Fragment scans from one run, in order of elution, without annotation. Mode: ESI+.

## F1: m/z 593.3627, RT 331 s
> 15 %:
590.888 / 593.370
≤ 15 %:
175.131 / 179.116 / 187.115 / 191.124 / 209.146 / 213.106 / 235.161 / 270.852 / 287.153 / 303.865 / 412.761 / 418.856 / 444.912 / 476.820 / 495.286 / 519.462 / 521.279 / 530.373 / 563.356 / 572.413 / 573.022 / 573.424 / 574.415 / 584.366 / 589.385 / 590.421

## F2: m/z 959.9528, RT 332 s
> 15 %:
933.208 / 959.966
≤ 15 %:
163.110 / 191.128 / 408.824 / 419.991 / 435.745 / 471.163 / 483.251 / 490.721 / 505.261 / 510.968 / 540.310 / 565.555 / 655.300 / 655.448 / 731.340 / 751.559 / 796.725 / 840.870 / 881.803 / 926.797 / 937.976 / 940.996 / 946.588 / 955.046 / 956.578 / 957.996

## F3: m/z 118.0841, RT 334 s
> 15 %:
118.084
≤ 15 %:
82.017

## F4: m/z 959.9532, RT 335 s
> 15 %:
184.068 / 194.127 / 196.128 / 223.085 / 358.218 / 460.997 / 464.056 / 475.064 / 517.185 / 518.311 / 547.089 / 556.227 / 563.200 / 565.953 / 619.291 / 621.080 / 638.071 / 640.928 / 657.259 / 748.673 / 755.664 / 776.759 / 800.207 / 802.677 / 825.905 / 893.946 / 911.301 / 957.586

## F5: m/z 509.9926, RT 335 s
> 15 %:
133.090 / 158.094 / 172.108 / 179.112 / 181.006 / 184.072 / 229.931 / 293.171 / 297.192 / 317.673 / 343.684 / 369.795 / 378.233 / 386.477 / 414.177 / 418.252 / 434.960 / 453.320 / 454.943 / 478.173 / 480.483 / 495.805 / 498.491 / 507.493 / 508.270
≤ 15 %:
89.058 / 388.811 / 507.940

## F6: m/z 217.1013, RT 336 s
> 15 %:
217.105
≤ 15 %:
84.959 / 193.046 / 196.707

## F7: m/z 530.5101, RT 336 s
> 15 %:
117.093 / 149.112 / 184.075 / 222.024 / 297.186 / 306.967 / 322.342 / 356.927 / 360.806 / 361.807 / 389.808 / 391.258 / 474.912 / 481.128 / 498.488 / 507.504 / 508.506 / 510.808 / 512.795 / 519.145 / 527.311 / 527.840
≤ 15 %:
295.224 / 324.817 / 397.197 / 451.477 / 461.996 / 468.828

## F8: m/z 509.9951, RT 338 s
> 15 %:
95.011 / 117.090 / 199.076 / 204.930 / 236.960 / 311.869 / 320.927 / 330.954 / 337.177 / 395.485 / 423.160 / 498.495 / 498.657 / 502.356 / 507.496 / 507.998
≤ 15 %:
91.055 / 103.107 / 133.084 / 202.110 / 243.871 / 333.167 / 436.785 / 485.791 / 491.802 / 495.319 / 499.503 / 501.326

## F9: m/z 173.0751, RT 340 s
> 15 %:
130.061 / 159.978 / 173.076
≤ 15 %:
156.017

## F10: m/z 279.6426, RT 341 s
> 15 %:
86.087 / 93.073 / 104.110 / 184.070 / 192.961 / 198.970 / 203.184 / 206.883 / 208.001 / 211.957 / 216.971 / 221.920 / 232.967 / 240.080 / 240.104 / 244.035 / 246.988 / 250.943 / 261.138 / 261.911
≤ 15 %:
266.944

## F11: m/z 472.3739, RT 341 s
> 15 %:
103.069 / 169.097 / 184.171 / 251.082 / 261.132 / 267.173 / 280.113 / 282.126 / 294.823 / 306.166 / 343.908 / 350.863 / 355.188 / 368.886 / 398.322 / 407.199 / 423.165 / 437.846 / 440.259 / 449.310 / 451.100 / 456.477 / 470.188 / 472.378
≤ 15 %:
198.910 / 250.983 / 457.270 / 467.821

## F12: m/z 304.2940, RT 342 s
> 15 %:
91.054 / 212.237 / 238.043 / 282.145
≤ 15 %:
130.158 / 185.066 / 190.902 / 234.081 / 245.148 / 260.141 / 266.957 / 283.931

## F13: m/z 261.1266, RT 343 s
> 15 %:
261.130
≤ 15 %:
116.969 / 134.940 / 221.919 / 223.898 / 232.933 / 243.131 / 247.078 / 259.183

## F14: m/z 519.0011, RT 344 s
> 15 %:
103.074 / 109.096 / 192.025 / 229.920 / 240.132 / 247.008 / 321.933 / 341.350 / 342.917 / 343.861 / 390.931 / 394.729 / 395.477 / 415.210 / 421.227 / 424.467 / 425.172 / 453.937 / 464.006 / 498.488 / 498.523 / 499.009 / 502.962 / 504.365 / 506.026 / 507.498 / 507.761 / 507.989

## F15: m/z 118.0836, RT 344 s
> 15 %:
118.084
≤ 15 %:
100.176

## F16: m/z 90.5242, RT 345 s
> 15 %:
79.023 / 88.023
≤ 15 %:
79.744 / 88.119 / 88.182

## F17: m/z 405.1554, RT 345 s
> 15 %:
369.142 / 387.147 / 388.155 / 405.161
≤ 15 %:
205.917 / 222.964 / 224.081 / 258.115 / 260.984 / 267.916 / 271.990 / 278.134 / 291.868 / 309.920 / 315.845 / 348.115 / 350.875 / 351.137 / 352.867 / 370.193 / 370.884 / 385.106 / 385.292 / 386.870 / 387.202 / 388.904 / 389.182 / 403.392

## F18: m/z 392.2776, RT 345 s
> 15 %:
132.067 / 142.083 / 392.278
≤ 15 %:
202.103 / 254.138 / 291.355 / 314.836 / 319.078 / 321.140 / 335.117 / 347.170 / 365.308 / 368.871 / 368.984 / 373.994 / 374.276 / 374.816 / 378.013 / 390.229 / 390.309

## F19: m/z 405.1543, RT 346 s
> 15 %:
369.139 / 405.159
≤ 15 %:
149.093 / 206.985 / 207.050 / 240.982 / 259.288 / 275.953 / 277.006 / 278.016 / 291.160 / 310.862 / 350.866 / 351.132 / 356.992 / 368.378 / 370.132 / 370.915 / 371.912 / 374.898 / 375.996 / 387.151 / 387.383 / 388.162 / 388.910 / 391.971 / 393.190 / 396.754

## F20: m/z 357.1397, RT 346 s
> 15 %:
357.144
≤ 15 %:
97.093 / 101.061 / 202.762 / 244.904 / 265.016 / 265.132 / 266.190 / 290.900 / 292.897 / 294.133 / 303.185 / 303.881 / 320.181 / 321.899 / 327.193 / 341.237 / 341.279 / 355.214

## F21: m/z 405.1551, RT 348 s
> 15 %:
181.078 / 191.129 / 194.121 / 222.975 / 231.089 / 240.982 / 261.180 / 263.096 / 273.848 / 277.001 / 277.152 / 295.022 / 299.106 / 300.880 / 303.154 / 324.381 / 330.210 / 334.863 / 341.197 / 351.129 / 353.129 / 359.881 / 367.153 / 369.138 / 387.144 / 387.301 / 387.855 / 389.202

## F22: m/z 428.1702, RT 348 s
> 15 %:
147.079 / 182.030 / 240.986 / 261.911 / 263.887 / 266.029 / 269.112 / 280.006 / 287.052 / 351.143 / 387.008 / 387.145 / 399.841 / 405.156 / 405.210 / 414.980 / 417.000 / 423.172 / 424.186 / 426.505 / 428.171
≤ 15 %:
225.958 / 277.009 / 319.206 / 321.004 / 381.306 / 406.163 / 406.898

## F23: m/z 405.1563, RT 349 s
> 15 %:
351.128 / 385.162 / 405.159
≤ 15 %:
223.978 / 240.983 / 241.932 / 258.989 / 279.073 / 279.096 / 287.180 / 298.304 / 298.849 / 303.158 / 304.131 / 312.010 / 323.108 / 324.853 / 336.150 / 348.176 / 367.140 / 368.000 / 369.132 / 384.160 / 386.030 / 387.150 / 388.163 / 390.177 / 403.231

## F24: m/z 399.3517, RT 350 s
> 15 %:
296.294 / 297.297
≤ 15 %:
298.297

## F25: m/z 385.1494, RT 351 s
> 15 %:
223.137 / 243.160 / 287.187 / 305.201 / 349.132 / 367.147 / 368.145 / 385.153
≤ 15 %:
109.098 / 184.074 / 203.185 / 225.148 / 241.142 / 254.871 / 259.151 / 261.181 / 262.183 / 267.223 / 286.178 / 288.198 / 303.182 / 305.234 / 311.157 / 321.239 / 323.212 / 325.202 / 350.139 / 367.307

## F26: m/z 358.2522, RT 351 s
> 15 %:
130.051 / 148.059 / 296.292 / 297.292 / 356.157 / 358.257
≤ 15 %:
84.042 / 102.057 / 148.155 / 149.059 / 155.138 / 208.959 / 211.202 / 254.850 / 262.919 / 263.231 / 271.944 / 287.185 / 297.258 / 298.297 / 312.886 / 326.228 / 327.120 / 335.903 / 340.253 / 341.261 / 356.028 / 356.279

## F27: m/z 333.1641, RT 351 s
> 15 %:
253.211 / 331.214
≤ 15 %:
177.022 / 254.212 / 263.103 / 270.946 / 272.235 / 293.139 / 298.908 / 313.175 / 314.188 / 329.200 / 331.311

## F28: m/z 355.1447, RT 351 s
> 15 %:
91.055 / 130.051 / 154.932 / 177.163 / 211.151 / 211.207 / 214.932 / 245.218 / 263.234 / 264.858 / 267.197 / 269.928 / 287.182 / 294.059 / 296.290 / 297.285 / 331.115 / 337.215 / 337.393 / 338.139 / 340.174 / 348.025 / 353.193 / 353.262
≤ 15 %:
217.086 / 228.084 / 337.140 / 340.239

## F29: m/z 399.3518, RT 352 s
> 15 %:
296.292 / 297.294 / 399.356
≤ 15 %:
85.104 / 189.162 / 227.127 / 228.194 / 242.032 / 284.201 / 298.295 / 345.156 / 349.042 / 350.861 / 359.887 / 361.864 / 363.314 / 379.882 / 382.360 / 383.244 / 387.152 / 387.280 / 388.042 / 391.203 / 397.160 / 397.323

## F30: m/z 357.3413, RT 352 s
> 15 %:
296.290 / 297.302 / 357.346
≤ 15 %:
102.053 / 130.050 / 148.057 / 159.116 / 178.090 / 262.914 / 271.919 / 280.924 / 290.010 / 292.897 / 295.756 / 297.248 / 303.354 / 311.225 / 312.880 / 324.847 / 335.116 / 339.882 / 340.240 / 340.873 / 344.878 / 355.156

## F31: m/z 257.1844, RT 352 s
> 15 %:
111.116 / 171.049 / 173.956 / 187.112 / 223.993 / 227.140 / 233.927 / 236.929 / 240.178 / 241.159 / 242.168

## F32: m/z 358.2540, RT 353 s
> 15 %:
296.294 / 297.300
≤ 15 %:
122.075 / 135.115 / 163.074 / 221.026 / 227.894 / 253.912 / 260.908 / 285.353 / 302.863 / 305.172 / 327.849 / 330.878 / 331.864

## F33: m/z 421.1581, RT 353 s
> 15 %:
347.092 / 377.174 / 403.154 / 405.161 / 421.154
≤ 15 %:
157.070 / 171.040 / 189.156 / 216.042 / 222.100 / 230.105 / 233.075 / 255.968 / 264.927 / 279.064 / 291.102 / 293.034 / 319.091 / 321.112 / 357.188 / 358.959 / 363.120 / 366.147 / 382.104 / 387.160 / 391.844 / 404.157 / 406.154

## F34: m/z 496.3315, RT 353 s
> 15 %:
104.104 / 184.071 / 477.125
≤ 15 %:
86.094 / 87.048 / 105.109 / 127.886 / 133.082 / 189.095 / 223.128 / 240.094 / 267.995 / 276.873 / 293.865 / 313.273 / 331.919 / 359.885 / 360.881 / 366.168 / 367.147 / 383.018 / 393.847 / 439.138 / 444.008 / 456.951 / 458.823 / 477.726 / 479.356

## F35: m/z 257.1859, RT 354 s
> 15 %:
257.186
≤ 15 %:
162.005 / 169.100 / 185.127 / 187.113 / 199.114 / 219.064 / 219.914 / 220.040 / 224.156 / 227.150 / 239.179 / 248.065

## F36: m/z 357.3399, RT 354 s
> 15 %:
296.291
≤ 15 %:
85.090 / 99.080 / 107.030 / 184.938 / 205.040 / 245.225 / 261.997 / 278.859 / 289.922 / 291.957 / 297.303 / 298.055 / 298.179 / 310.312 / 321.861 / 326.368 / 336.885 / 337.223 / 339.121 / 341.191 / 355.183

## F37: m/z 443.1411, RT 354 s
> 15 %:
163.151 / 177.123 / 218.062 / 232.143 / 284.915 / 293.192 / 316.871 / 326.922 / 345.178 / 352.842 / 375.068 / 376.971 / 377.079 / 399.156 / 405.167 / 419.863 / 423.169 / 428.172 / 440.817 / 441.220
≤ 15 %:
117.068 / 145.114 / 322.301 / 322.868 / 324.691 / 399.272 / 427.228

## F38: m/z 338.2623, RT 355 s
> 15 %:
338.263
≤ 15 %:
89.060 / 113.121 / 114.072 / 152.072 / 228.996 / 261.136 / 284.879 / 294.273 / 294.298 / 301.132 / 310.908 / 318.973 / 320.877 / 327.109 / 329.883 / 331.222 / 334.353 / 336.239

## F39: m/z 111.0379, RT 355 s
> 15 %:
87.005 / 87.961 / 88.022 / 97.957 / 99.010 / 100.028

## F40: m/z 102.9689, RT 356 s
> 15 %:
87.046 / 88.023 / 99.530
≤ 15 %:
88.749

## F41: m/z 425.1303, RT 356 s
> 15 %:
423.176 / 425.136
≤ 15 %:
178.946 / 222.965 / 225.888 / 258.994 / 265.048 / 277.000 / 295.169 / 296.024 / 309.110 / 309.178 / 314.817 / 334.857 / 346.854 / 357.152 / 369.131 / 369.189 / 387.155 / 389.147 / 396.994 / 405.158 / 406.164 / 406.191 / 407.146 / 410.097 / 422.169 / 423.222

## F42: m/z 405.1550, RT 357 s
> 15 %:
347.104 / 387.152 / 403.152 / 405.160
≤ 15 %:
186.908 / 191.057 / 199.146 / 205.917 / 208.085 / 215.143 / 227.040 / 255.967 / 261.054 / 276.081 / 277.002 / 278.185 / 281.836 / 306.031 / 307.183 / 311.829 / 320.873 / 334.854 / 347.035 / 349.671 / 351.134 / 373.772 / 389.182 / 403.190

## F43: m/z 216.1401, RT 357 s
> 15 %:
174.953 / 178.042 / 201.918

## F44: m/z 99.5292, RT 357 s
> 15 %:
87.005 / 88.022 / 91.003
≤ 15 %:
75.009 / 80.995

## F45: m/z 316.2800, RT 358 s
> 15 %:
87.042 / 106.084 / 171.118 / 255.229 / 316.283
≤ 15 %:
128.111 / 133.100 / 252.045

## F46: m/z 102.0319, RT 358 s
> 15 %:
79.018 / 84.959 / 88.023 / 97.026 / 97.992

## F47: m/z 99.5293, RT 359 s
> 15 %:
79.016 / 88.023 / 91.027 / 97.027

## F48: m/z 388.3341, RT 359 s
> 15 %:
231.052 / 247.089 / 253.065 / 256.866 / 265.881 / 272.917 / 282.029 / 283.261 / 283.890 / 284.279 / 285.356 / 290.896 / 301.089 / 325.242 / 336.198 / 352.874 / 359.428 / 370.879 / 375.003
≤ 15 %:
101.058 / 163.124 / 183.023 / 314.855 / 333.346 / 335.178 / 350.867 / 359.248 / 371.179

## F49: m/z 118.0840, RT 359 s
> 15 %:
118.084
≤ 15 %:
99.000 / 115.499

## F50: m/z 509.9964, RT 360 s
> 15 %:
95.049 / 133.084 / 146.088 / 155.008 / 177.113 / 198.133 / 239.060 / 240.159 / 243.163 / 251.071 / 297.234 / 320.919 / 321.120 / 337.292 / 337.407 / 338.281 / 353.194 / 383.278 / 410.234 / 433.936 / 465.831 / 498.501 / 498.996 / 500.493 / 501.782 / 503.073 / 507.502 / 508.369

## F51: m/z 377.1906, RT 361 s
> 15 %:
139.063 / 191.040 / 297.237 / 298.245 / 298.721 / 306.335 / 329.892 / 360.367
≤ 15 %:
156.133 / 205.099 / 222.913 / 291.912 / 292.193 / 297.354 / 311.828 / 319.018 / 342.253 / 342.873 / 352.848 / 375.161 / 375.253

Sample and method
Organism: Homo sapiens
Instrument: maXis
Preparation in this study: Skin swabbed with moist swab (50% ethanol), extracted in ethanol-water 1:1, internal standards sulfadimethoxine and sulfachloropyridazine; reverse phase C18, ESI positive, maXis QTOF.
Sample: method: C18 reverse phase, ESI positive, maXis; extract: ethanol-water 1:1; clinical group: healthy; material: facial skin swab
Dataset: Shiseido skin samples
